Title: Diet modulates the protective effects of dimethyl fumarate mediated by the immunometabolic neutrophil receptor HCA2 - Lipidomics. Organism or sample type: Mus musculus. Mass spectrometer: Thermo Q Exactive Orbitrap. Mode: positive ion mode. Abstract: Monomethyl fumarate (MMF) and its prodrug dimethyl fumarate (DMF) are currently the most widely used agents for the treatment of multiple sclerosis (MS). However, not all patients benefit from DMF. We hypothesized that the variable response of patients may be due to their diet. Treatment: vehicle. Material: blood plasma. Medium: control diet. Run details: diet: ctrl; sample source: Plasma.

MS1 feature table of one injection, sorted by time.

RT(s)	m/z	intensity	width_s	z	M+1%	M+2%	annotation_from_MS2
678	627.535	2.2e7	15	1	44	8
678	818.604	2.1e7	22	1	50	-
678	1594.676	1.8e7	15	1	78	-
684	808.582	1.3e8	35	1	48	-
687	848.616	2.5e7	16	1	55	16	C49H86NO8P [M+H]+
687	876.570	1.9e7	22	1	51	15
694	748.586	1.3e7	16	1	42	10	C41H82NO8P [M+H]+
697	744.555	4.1e7	17	1	47	12
697	796.622	3.7e7	20	1	50	14
697	603.535	1.8e7	17	1	43	10
697	824.615	1.5e7	20	1	54	-	C47H87NO8P+
700	858.598	2.1e7	20	1	56	20
700	822.636	2.1e7	20	1	54	-	PC O-40:5, C48H88NO7P [M+H]+
700	862.632	1.3e7	17	1	58	-	C50H88NO8P [M+H]+
703	836.615	1.7e8	14	1	51	21
703	774.602	7.6e7	20	1	49	12
703	820.621	3.4e7	20	1	51	-
708	812.617	7.8e8	20	1	51	15	C46H87NO8P+
708	834.598	9.9e7	23	1	53	-	C46H86NNaO8P+
708	776.560	2.5e7	17	1	51	14
708	1624.227	1.6e7	14	1	99	57
708	902.586	1.5e7	28	1	50	16
708	1646.208	1.4e7	14	1	106	88
714	794.607	2.2e7	16	1	50	-	C46H84NO7P [M+H]+
717	720.591	7.5e7	21	1	44	12
717	742.574	1.3e7	21	1	40	-
720	746.607	1.1e8	22	1	47	12
720	768.589	1.9e7	25	1	49	-
723	824.617	7.3e7	19	1	54	15	C47H86NO8P [M+H]+
723	846.599	1.4e7	16	1	49	-	C47H86NNaO8P+
733	778.576	1.8e7	14	1	48	13	C45H81NO7P+
739	665.512	2.2e7	15	1	45	10
746	800.617	2.5e8	18	1	49	14	C45H86NO8P [M+H]+
746	838.631	7.2e7	15	1	53	16
746	796.622	7.1e7	18	1	52	15
746	1482.906	5.1e7	13	1	81	38
746	822.598	4.3e7	18	1	49	-	C45H86NNaO8P+
746	1499.932	2.3e7	15	1	86	41
746	752.560	2.2e7	15	1	49	13
746	1504.886	2.2e7	18	1	85	40
746	818.603	1.3e7	18	1	53	-	C46H86NO7P [M+Na]+
751	758.223	9.8e7	15	1	73	61
757	785.654	2.5e7	18	1	51	14	C45H90N2O6P+
760	1456.890	2.7e7	16	1	80	37
760	1478.871	1.3e7	16	1	76	37
763	615.496	6.2e7	13	1	41	9
763	784.583	4.0e7	16	1	47	-
763	575.503	1.3e7	16	1	39	9	C37H68O5 [M+H-H2O]+
767	762.602	2.1e8	19	1	45	12	C42H85NO8P+
767	772.622	4.4e7	19	1	48	12
767	759.638	2.4e7	19	1	49	12	C43H87N2O6P [M+H]+
770	641.511	5.7e7	13	1	41	11
770	636.556	3.2e7	16	1	42	10	DG 36:3, C39H70O5 [M+NH4]+
770	601.519	2.9e7	16	1	49	9
770	754.575	1.6e7	16	1	47	15
773	788.617	1.0e9	19	1	49	13	C44H86NO8P [M+H]+
773	810.598	1.6e8	23	1	49	-	C44H86NNaO8P+
773	1429.120	2.6e7	16	1	97	44
776	811.667	2.9e8	16	1	52	15	C47H92N2O6P+
776	833.650	6.2e7	22	1	53	15	C47H91N2O6P [M+Na]+
776	1576.225	3.1e7	15	1	91	52
776	1598.206	2.3e7	16	1	85	33
779	878.586	1.7e7	29	1	52	19
779	1621.261	1.4e7	16	1	109	53
795	814.633	8.1e7	20	1	52	15	PC 38:2, C46H88NO8P [M+H]+
795	838.632	3.0e7	17	1	54	22
795	836.614	1.7e7	17	1	50	-
798	610.540	5.8e7	14	1	39	8
798	785.655	3.1e7	17	1	50	13
798	1198.092	1.5e7	11	1	74	31
830	799.671	3.1e7	16	1	52	14	C46H92N2O6P+
830	1470.908	1.5e7	14	1	82	38
856	832.241	4.3e7	12	1	82	71
856	848.652	1.3e7	21	1	54	-	PC O-42:6, C50H90NO7P [M+H]+
866	548.504	3.1e8	12	1	40	8
866	475.414	6.7e7	12	1	34	6
866	553.458	5.2e7	12	1	39	8
866	419.351	2.9e7	12	1	30	4	C27H47O3+
872	799.668	2.3e7	17	1	48	14	C46H92N2O6P+
875	617.511	4.4e7	15	1	40	9
875	806.605	1.3e7	15	1	51	14
878	643.527	6.2e7	12	1	42	10
878	603.534	1.8e7	12	1	44	10	C39H72O5 [M+H-H2O]+
878	638.572	1.4e7	12	1	46	10	DG 36:2, C39H72O5 [M+NH4]+
886	824.650	3.6e7	18	1	54	25	C48H90NO7P [M+H]+
886	903.652	1.5e7	23	1	50	15
889	813.683	1.2e9	18	1	52	15	C47H93N2O6P [M+H]+
889	835.663	2.2e8	20	1	52	14	C47H93N2NaO6P+
889	1648.339	7.0e7	11	1	111	59
889	1626.358	3.8e7	11	1	110	56
889	1242.002	1.4e7	11	2	139	-
891	1484.917	2.8e7	12	1	83	39
898	772.273	2.4e7	13	1	76	58
898	816.647	2.0e7	24	1	50	15	C46H90NO8P [M+H]+
901	790.632	3.6e7	19	1	47	13	PC 36:0, C44H88NO8P [M+H]+
904	787.669	2.0e8	15	1	51	13
904	809.651	5.5e7	15	1	52	13
907	782.607	1.6e7	14	1	49	14
910	800.653	1.8e7	17	1	53	15	PC O-38:2, C46H90NO7P [M+H]+
913	832.664	2.5e7	13	1	54	15
937	647.460	2.5e7	12	1	46	11
959	801.685	1.1e8	14	1	51	14
959	823.666	3.1e7	13	1	51	13
967	846.293	2.5e7	9	1	84	71
989	670.611	3.4e7	10	1	48	11
989	630.619	1.7e7	10	1	46	11	Cer 42:2;O2, C42H81NO3 [M+H-H2O]+
1005	815.700	1.8e8	14	1	52	15	C47H96N2O6P+
1005	837.681	5.3e7	14	1	52	14
1014	834.679	1.4e7	11	1	54	15
1018	920.312	1.3e7	8	1	90	80
1041	658.611	1.5e7	10	1	45	10
1077	672.625	3.3e7	10	1	47	11
1077	632.633	1.9e7	10	1	46	11
1094	940.739	1.4e7	14	1	65	21	C61H98NO6+
1104	817.609	3.6e7	10	1	58	17
1104	812.654	2.2e7	10	1	61	17
1104	795.628	1.7e7	10	1	61	19
1113	966.753	8.5e7	11	1	70	25	C63H96O6 [M+NH4]+
1113	971.708	4.7e7	11	1	69	24
1119	916.738	2.6e7	22	1	65	-
1119	921.693	1.7e7	22	1	65	22	C59H94NaO6+
1131	992.767	2.5e8	11	1	73	26	C65H98O6 [M+NH4]+
1131	942.752	2.4e8	14	1	68	24	TG 58:11, C61H96O6 [M+NH4]+
1131	947.707	8.2e7	16	1	69	23
1131	997.722	8.0e7	11	1	72	26
1134	866.722	1.7e7	36	1	61	-	TG 52:7, C55H92O6 [M+NH4]+
1139	897.692	3.5e7	37	-	-	-	C57H94O6 [M+Na]+
1148	968.768	5.3e8	14	1	70	25
1148	973.723	1.3e8	14	1	68	25	C63H98O6 [M+Na]+
1150	847.677	1.8e7	16	1	65	18	C53H92O6 [M+Na]+
1153	892.738	1.5e8	14	1	64	-	TG 54:8, C57H94O6 [M+NH4]+
1153	842.722	6.0e7	16	1	57	17	TG 50:5, C53H92O6 [M+NH4]+
1153	873.692	5.3e7	14	1	64	23	C55H94NaO6+
1153	898.696	2.3e7	27	-	-	-
1156	918.753	5.1e8	19	1	67	-
1156	868.737	2.2e8	30	1	60	-	C55H94O6 [M+NH4]+
1156	923.708	1.2e8	19	1	65	22
1159	1800.423	1.3e7	19	1	110	-
1161	894.753	9.0e8	19	1	62	21
1161	899.708	1.1e8	22	1	64	-
1161	1020.799	4.7e7	14	1	74	27	C67H102O6 [M+NH4]+
1161	597.486	3.3e7	11	1	39	-
1161	877.726	2.2e7	14	1	66	20
1164	944.768	1.4e9	14	1	69	23
1164	949.722	1.8e8	14	1	66	24	C61H98O6 [M+Na]+
1164	599.502	3.7e7	14	1	42	-
1164	1826.439	1.9e7	17	1	131	98
1164	1876.455	1.5e7	14	1	130	82
1164	647.502	1.5e7	14	1	48	-
1169	994.783	2.7e8	14	1	73	-
1169	999.738	3.9e7	14	1	70	-	C65H100O6 [M+Na]+
1172	968.768	1.1e8	11	1	69	-
1172	973.723	2.0e7	11	1	61	-
1178	818.722	1.1e8	13	1	57	17
1178	906.753	4.4e7	11	1	65	-	TG 55:8, C58H96O6 [M+NH4]+
1178	932.767	4.2e7	13	1	68	-
1178	927.730	3.5e7	16	-	-	-
1178	856.737	2.9e7	17	1	57	24
1178	882.753	2.5e7	30	1	65	-	TG 53:6, C56H96O6 [M+NH4]+
1178	823.677	2.0e7	13	1	53	19
1178	792.706	1.7e7	17	1	48	-
1178	1001.750	1.3e7	22	1	73	-
1181	925.723	1.6e8	16	-	-	-
1181	996.796	1.1e8	28	1	70	-
1181	1829.460	1.8e7	19	-	-	-
1183	844.738	4.9e8	16	1	57	18	TG 50:4, C53H94O6 [M+NH4]+
1183	849.693	6.2e7	16	1	61	19
1183	547.471	2.8e7	16	1	35	-	C35H63O4+
1183	1752.424	1.7e7	16	1	116	-
1186	970.784	6.1e8	14	1	69	-	C63H104NO6+
1186	875.708	1.4e8	14	1	58	20
1186	573.486	8.9e7	16	1	39	-
1186	975.738	5.0e7	22	1	70	29
1186	1778.437	1.8e7	14	-	-	-
1186	1702.411	1.5e7	11	1	120	79
1186	1747.472	1.4e7	14	1	100	-
1189	870.754	1.5e9	27	1	60	-	TG 52:5, C55H96O6 [M+NH4]+
1189	1728.425	2.5e7	14	1	110	73
1189	1723.471	2.1e7	14	1	106	56
1192	599.502	2.2e8	14	1	44	-
1192	1754.440	3.2e7	14	1	102	-
1192	549.487	1.3e7	14	-	-	-	C35H65O4+
1194	896.769	3.0e9	14	1	62	20	TG 54:6, C57H98O6 [M+NH4]+
1194	901.723	2.0e8	14	1	64	-
1194	879.743	7.2e7	14	1	59	22	C57H98O6 [M+H]+
1194	1775.501	6.1e7	14	1	102	67
1194	1780.454	5.0e7	14	1	114	79
1194	1022.816	4.0e7	16	1	73	-	C67H108NO6+
1194	1749.486	3.1e7	16	1	125	84
1194	897.865	1.3e7	14	-	-	-
1197	597.487	5.5e7	13	1	45	-
1197	1799.504	5.3e7	13	1	139	87
1197	1804.455	3.2e7	16	1	125	-
1197	930.761	1.9e7	13	-	-	-
1197	649.518	1.5e7	16	1	49	-
1200	920.769	2.8e9	11	1	65	-
1200	946.784	2.3e9	13	1	68	-
1200	925.724	1.6e8	13	1	66	-
1200	951.739	1.0e8	16	1	74	-
1200	853.727	3.9e7	24	1	55	19
1200	647.502	3.5e7	11	1	48	-
1200	1849.522	2.7e7	11	1	150	101
1200	904.744	2.7e7	13	-	-	-
1200	1773.488	2.6e7	22	1	133	-
1200	1779.442	2.5e7	27	-	-	-
1200	832.738	2.4e7	22	1	62	-	TG 49:3, C52H94O6 [M+NH4]+
1200	1823.506	2.2e7	11	1	130	-
1200	1829.451	1.6e7	11	1	166	-
1200	1854.468	1.4e7	11	1	161	-
1200	1875.535	1.3e7	11	1	129	86
1205	858.754	1.7e8	14	1	56	17
1205	863.709	1.6e7	14	1	63	20	C54H96O6 [M+Na]+
1208	972.800	2.0e8	19	1	72	-	C63H106NO6+
1208	884.770	1.3e8	14	1	62	20
1208	977.755	1.8e7	16	1	70	-
1208	889.725	1.3e7	11	1	58	-
1210	922.785	2.3e9	14	1	65	-	TG 56:7, C59H100O6 [M+NH4]+
1210	927.739	1.5e8	11	1	64	22
1210	998.815	8.2e7	13	1	74	-
1210	1802.523	5.3e7	11	-	-	-
1210	908.769	5.0e7	13	1	59	-
1210	623.502	3.9e7	14	1	43	-
1210	1806.469	3.6e7	24	1	129	82
1210	905.759	3.2e7	11	1	69	-
1210	1827.529	3.1e7	24	1	114	-
1210	625.518	2.1e7	19	1	39	-
1210	1832.484	2.0e7	24	1	144	92
1213	934.784	4.7e7	19	1	65	-	TG 57:8, C60H100O6 [M+NH4]+
1213	1757.462	3.4e7	8	-	-	-
1213	794.723	1.9e7	11	1	71	-
1213	960.800	1.8e7	11	1	53	-
1213	1730.435	1.6e7	8	-	-	-
1213	922.709	1.3e7	25	-	-	-
1216	846.755	2.3e9	11	1	59	18	TG 50:3, C53H96O6 [M+NH4]+
1216	820.739	2.2e8	14	1	61	15	TG 48:2, C51H94O6 [M+NH4]+
1216	573.487	2.0e8	11	1	38	-
1216	851.709	1.1e8	11	1	56	18	C53H96O6 [M+Na]+
1216	549.487	1.1e8	11	1	40	6	C35H65O4+
1216	1675.475	5.1e7	11	1	107	-
1216	1706.444	4.8e7	11	1	130	68
1216	547.472	4.8e7	11	1	37	-	C35H64O5 [M+H-H2O]+
1216	1751.506	4.5e7	11	1	105	-
1216	1681.434	3.8e7	11	-	-	-
1216	1725.491	2.7e7	11	1	117	-
1216	829.727	2.3e7	11	1	61	-	C53H97O6+
1216	1024.830	1.3e7	22	1	67	-
1219	601.519	2.6e8	14	1	45	-
1219	1701.490	7.6e7	11	1	113	72
1221	872.771	5.9e9	14	1	61	20
1221	898.785	3.8e9	14	1	63	-	TG 54:5, C57H100O6 [M+NH4]+
1221	575.503	4.3e8	14	1	41	-	C37H67O4+
1221	1753.521	1.9e8	12	1	129	77
1221	1727.506	1.9e8	12	1	127	80
1221	903.740	1.3e8	25	1	64	-
1221	1732.458	6.3e7	17	1	120	67
1221	1758.473	5.8e7	17	1	131	74
1221	882.762	3.8e7	22	-	-	-
1224	599.503	3.2e8	14	1	43	-
1224	877.725	1.8e8	20	1	66	-
1224	855.744	1.4e8	14	1	58	18
1224	872.860	3.3e7	14	-	-	-
1226	948.801	9.4e8	17	1	68	-
1226	1777.522	5.5e7	12	1	127	-
1226	1803.537	5.3e7	12	1	119	99
1226	649.519	3.1e7	12	1	47	-
1226	1809.492	2.5e7	12	-	-	-
1226	1828.542	1.3e7	14	-	-	-
1227	923.789	1.3e9	12	-	-	-
1227	927.740	8.9e7	14	1	67	-
1227	910.784	3.6e7	28	1	56	-
1227	1829.551	2.5e7	14	1	115	-
1227	1783.471	2.2e7	12	1	165	-
1227	623.503	1.8e7	12	-	-	-
1230	974.816	1.5e8	28	1	70	-	C63H108NO6+
1230	953.756	4.7e7	17	1	61	-	C61H102NaO6+
1233	860.771	3.7e8	11	1	59	19	TG 51:3, C54H98O6 [M+NH4]+
1233	834.754	1.1e8	13	1	54	17
1233	1810.502	3.0e7	17	1	122	83
1233	1000.832	2.8e7	17	1	67	-	C65H110NO6+
1233	865.726	2.2e7	11	-	-	-
1233	1767.535	1.5e7	11	1	109	84
1233	561.487	1.4e7	11	1	36	-
1233	587.503	1.4e7	11	-	-	-	C38H67O4+
1233	563.503	1.4e7	11	1	35	-	C36H68O5 [M+H-H2O]+
1233	1773.494	1.3e7	11	-	-	-
1235	924.800	2.0e9	15	1	65	-	TG 56:6, C59H102O6 [M+NH4]+
1235	950.814	5.3e8	17	1	62	-	C61H108NO6+
1235	886.786	2.9e8	13	1	65	19	TG 53:4, C56H100O6 [M+NH4]+
1235	929.755	1.2e8	13	1	65	24	C59H102NaO6+
1235	912.801	6.5e7	13	1	71	-	TG 55:5, C58H102O6 [M+NH4]+
1235	1806.554	5.7e7	17	1	67	60
1235	625.519	4.6e7	15	1	43	-
1235	1831.563	3.5e7	17	1	110	66
1235	955.770	3.3e7	16	1	59	24
1235	1836.517	2.2e7	12	1	100	67
1235	928.813	2.1e7	13	-	-	-
1235	1786.499	2.0e7	27	1	76	-
1235	908.777	1.9e7	16	1	38	-
1235	891.741	1.7e7	11	1	55	-
1235	651.534	1.7e7	11	1	36	-
1235	1741.520	1.4e7	16	1	122	92
1238	829.799	1.0e9	8	1	55	16
1238	570.547	1.8e8	8	-	-	-
1238	976.831	1.4e8	16	1	74	-
1238	523.472	5.7e7	8	-	-	-	C33H64O5 [M+H-H2O]+
1238	1756.541	3.8e7	13	-	-	-
1238	936.800	2.9e7	22	1	78	-	TG 57:7, C60H102O6 [M+NH4]+
1238	1730.525	2.4e7	8	-	-	-
1238	1716.508	1.8e7	15	-	-	-
1238	962.817	1.7e7	13	1	46	-
1241	848.771	1.5e9	18	1	58	18	TG 50:2, C53H98O6 [M+NH4]+
1241	822.755	1.8e8	11	1	54	17	TG 48:1, C51H96O6 [M+NH4]+
1241	549.488	1.1e8	11	1	38	-
1241	853.725	5.0e7	21	-	-	-
1241	1782.555	4.1e7	13	-	-	-
1241	1713.578	3.1e7	8	1	68	-
1241	1679.505	2.9e7	10	1	155	78
1241	1688.557	2.6e7	10	-	-	-
1241	1691.505	1.8e7	13	1	119	-
1241	1718.524	1.6e7	16	-	-	-
1241	796.738	1.4e7	11	-	-	-	TG 46:0, C49H94O6 [M+NH4]+
1243	900.729	2.1e7	13	-	-	-
1246	874.787	7.6e9	16	1	61	20
1246	900.801	3.4e9	18	1	63	-
1246	601.519	6.4e8	13	1	43	-
1246	575.503	4.7e8	16	1	40	-	C37H67O4+
1246	1731.539	3.9e8	10	1	126	78
1246	577.519	3.5e8	16	1	40	10
1246	1757.553	2.6e8	16	1	124	80
1246	879.741	1.6e8	18	1	67	-	C55H100O6 [M+Na]+
1246	1705.523	1.2e8	13	1	120	73
1246	1736.489	7.2e7	16	1	132	85
1246	857.760	5.4e7	13	1	78	24
1246	551.503	5.1e7	13	1	31	11
1246	1710.473	2.8e7	16	1	120	64
1248	1783.567	8.4e7	16	1	127	67
1248	1762.503	4.8e7	18	1	158	84
1248	884.780	2.5e7	16	-	-	-
1251	905.755	1.1e8	21	1	68	-
1251	599.503	3.2e7	10	-	-	-
1251	627.534	2.5e7	16	1	39	-
1251	1809.581	2.5e7	18	1	116	69
1251	1788.520	2.3e7	18	1	146	85
1254	926.816	9.1e8	16	1	64	-	TG 56:5, C59H104O6 [M+NH4]+
1254	836.771	6.4e7	13	1	58	-	TG 49:1, C52H98O6 [M+NH4]+
1254	688.603	3.8e7	11	1	57	-	CE 20:5, C47H74O2 [M+NH4]+
1254	938.816	2.0e7	27	1	68	-	TG 57:6, C60H104O6 [M+NH4]+
1254	563.503	1.9e7	11	-	-	-	C36H67O4+
1254	1745.554	1.7e7	11	1	122	-
1254	1814.536	1.6e7	11	1	100	65
1254	1719.537	1.4e7	13	-	-	-
1254	909.792	1.3e7	10	-	-	-
1256	888.802	4.6e8	11	1	63	20
1256	952.832	4.2e8	13	1	67	23	C61H110NO6+
1256	862.787	3.5e8	13	1	58	18
1256	978.847	1.3e8	11	1	65	23
1256	914.816	1.3e8	11	1	63	22	TG 55:4, C58H104O6 [M+NH4]+
1256	931.771	6.7e7	13	1	69	-
1256	893.757	3.8e7	11	-	-	-
1256	957.788	3.3e7	11	1	69	22
1256	589.519	2.7e7	13	-	-	-
1256	810.755	2.4e7	8	1	63	-
1256	868.746	1.8e7	11	-	-	-
1256	591.534	1.3e7	11	-	-	-
1259	714.619	1.1e9	8	1	56	15
1259	369.351	4.1e8	11	1	29	4	C27H45+
1259	697.592	2.5e7	8	1	50	-
1259	940.829	1.7e7	14	1	65	-
1259	1004.864	1.4e7	11	1	60	-
1262	1573.386	5.6e7	11	1	128	78
1262	1599.402	1.7e7	11	-	-	-
1265	876.803	6.3e9	13	1	60	19	TG 52:2, C55H102O6 [M+NH4]+
1265	902.817	2.7e9	16	1	63	21	TG 54:3, C57H104O6 [M+NH4]+
1265	850.787	9.2e8	13	1	59	18
1265	577.519	7.7e8	11	1	40	8
1265	603.535	6.8e8	13	1	40	9
1265	1735.570	3.2e8	11	1	114	72
1265	1761.585	1.8e8	11	1	120	75
1265	551.503	8.9e7	13	1	38	9	C35H67O4+
1265	1709.554	8.6e7	13	-	-	-
1265	1740.522	8.5e7	11	1	129	79
1265	1711.561	7.0e7	8	-	-	-
1265	1787.599	6.8e7	11	1	113	75
1265	1766.538	5.9e7	13	1	122	78
1265	1714.507	3.0e7	13	1	134	-
1265	859.775	1.9e7	11	1	81	38	C55H102O6 [M+H]+
1265	877.736	1.7e7	22	1	31	-
1265	1813.613	1.6e7	11	1	100	-
1265	885.790	1.5e7	16	-	-	-	C57H105O6+
1267	928.831	5.8e8	13	1	61	-
1267	881.756	2.0e8	16	1	58	20
1267	824.770	1.4e8	11	1	59	20
1267	907.771	1.3e8	19	1	61	-
1267	629.550	3.7e7	11	1	42	-
1267	855.742	3.3e7	16	1	60	-
1267	1792.551	2.5e7	13	1	128	77
1267	902.744	1.6e7	13	1	70	-
1270	955.851	5.5e7	16	-	-	-
1270	664.603	5.0e7	11	1	59	-	CE 18:3, C45H74O2 [M+NH4]+
1270	933.787	3.3e7	13	1	60	-
